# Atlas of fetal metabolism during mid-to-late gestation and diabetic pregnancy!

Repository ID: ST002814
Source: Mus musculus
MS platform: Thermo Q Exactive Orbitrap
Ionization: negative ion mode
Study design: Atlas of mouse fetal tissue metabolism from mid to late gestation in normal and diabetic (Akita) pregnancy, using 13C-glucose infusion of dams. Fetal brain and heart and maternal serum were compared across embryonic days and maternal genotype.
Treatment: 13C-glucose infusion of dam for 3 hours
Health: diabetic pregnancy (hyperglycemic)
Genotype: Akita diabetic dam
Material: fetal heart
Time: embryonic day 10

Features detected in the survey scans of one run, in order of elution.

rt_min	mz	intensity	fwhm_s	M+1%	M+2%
22.61	164.9384	2.1e4	195	-	-
22.61	174.9402	2.0e4	187	-	-
22.61	222.9292	1.1e4	115	-	-
22.61	192.9281	1.1e4	107	-	-
22.67	222.9144	2.2e5	338	-	-
22.67	140.9644	1.6e5	335	-	-
22.67	180.9572	1.2e5	338	-	-
22.67	182.9551	8.7e4	103	-	-
22.67	262.9077	5.0e4	334	-	-
22.67	150.9369	2.3e4	294	-	-
22.67	266.0379	2.1e4	97	-	-
22.67	112.9347	1.9e4	169	-	-
22.67	238.9480	1.8e4	316	-	-
22.67	227.9152	1.6e4	45	-	-
22.67	200.9322	1.1e4	277	-	-
22.72	305.9940	3.5e4	152	-	-
22.72	184.9337	3.3e4	45	-	-
22.72	290.0164	2.1e4	180	-	-
22.72	371.9651	1.6e4	297	-	-
22.72	109.0394	1.5e4	138	-	-
22.72	415.9913	1.5e4	41	-	-
22.72	184.9259	1.4e4	86	-	-
22.72	184.9935	1.2e4	31	-	-
22.72	247.9303	1.1e4	118	-	-
22.72	394.8485	1.1e4	17	-	-
22.78	377.9825	2.7e4	37	-	-
22.78	409.1660	1.3e4	13	-	-
22.78	411.9577	1.3e4	76	-	-
22.78	350.8693	1.2e4	47	-	-
22.84	328.9246	2.5e5	340	-	-
22.84	116.9272	2.0e5	23	-	-
22.84	194.9050	1.5e5	27	-	-
22.84	314.8857	1.2e5	351	-	-
22.84	339.1993	1.2e5	23	22	-
22.84	290.0290	7.1e4	61	-	-
22.84	312.0108	6.1e4	37	-	-
22.84	332.8958	5.7e4	337	-	-
22.84	264.1602	4.2e4	26	-	-
22.84	272.0184	3.4e4	44	-	-
22.84	253.1442	3.2e4	23	-	-
22.84	195.9050	2.5e4	27	-	-
22.84	117.9274	2.4e4	16	-	-
22.84	156.9539	2.1e4	44	-	-
22.84	436.8261	1.8e4	30	-	-
22.84	316.0444	1.8e4	54	-	-
22.84	312.9144	1.6e4	20	-	-
22.84	520.8089	1.6e4	23	-	-
22.84	525.9723	1.5e4	82	-	-
22.84	234.1493	1.3e4	16	-	-
22.89	297.1526	2.2e5	23	19	-
22.89	235.1208	2.0e5	20	15	-
22.89	406.9017	1.6e5	33	23	12
22.89	292.1916	1.0e5	23	19	-
22.89	392.8629	6.1e4	33	23	-
22.89	221.1540	6.0e4	20	-	-
22.89	291.1999	4.8e4	20	-	-
22.89	414.8445	4.8e4	30	-	-
22.89	277.1841	4.7e4	23	-	-
22.89	276.1964	4.5e4	23	-	-
22.89	294.9031	4.0e4	30	-	-
22.89	235.1332	3.6e4	20	-	-
22.89	305.2154	2.8e4	20	-	-
22.89	299.2588	2.5e4	30	-	-
22.89	207.1382	2.2e4	23	-	-
22.89	288.2541	2.1e4	16	-	-
22.89	498.8282	1.7e4	34	-	-
22.89	274.1812	1.5e4	16	-	-
22.89	388.8911	1.5e4	48	-	-
22.89	361.2598	1.5e4	20	-	-
22.89	133.9905	1.3e4	70	-	-
22.89	155.9458	1.3e4	27	-	-
22.89	547.9544	1.2e4	30	-	-
22.89	319.2305	1.1e4	17	-	-
22.95	207.0113	6.8e4	23	-	-
22.95	189.1307	5.0e4	20	-	-
22.95	148.9512	4.4e4	20	-	-
22.95	114.9348	3.6e4	13	-	-
22.95	257.2392	1.7e4	20	-	-
22.95	395.1502	1.5e4	17	-	-
22.95	327.9845	1.4e4	55	-	-
22.95	292.8911	1.3e4	23	-	-
22.95	393.9560	1.3e4	23	-	-
22.95	356.0004	1.2e4	40	-	-
22.95	169.0854	1.2e4	135	-	-
22.95	430.8185	1.0e4	20	-	-
23.00	154.9461	1.3e5	30	-	-
23.00	232.9241	1.3e5	34	-	-
23.00	173.9565	9.5e4	30	16	-
23.00	235.1810	9.1e4	23	16	-
23.00	174.9537	6.3e4	30	-	-
23.00	134.9718	5.4e4	62	-	-
23.00	247.1811	5.2e4	20	-	-
23.00	194.9392	4.5e4	48	-	-
23.00	278.1871	2.8e4	20	-	-
23.00	485.1330	2.7e4	20	-	-
23.00	248.1652	2.4e4	23	-	-
23.00	499.1484	2.3e4	23	-	-
23.00	133.0646	1.8e4	20	-	-
23.00	233.9236	1.7e4	27	-	-
23.00	236.1652	1.7e4	13	-	-
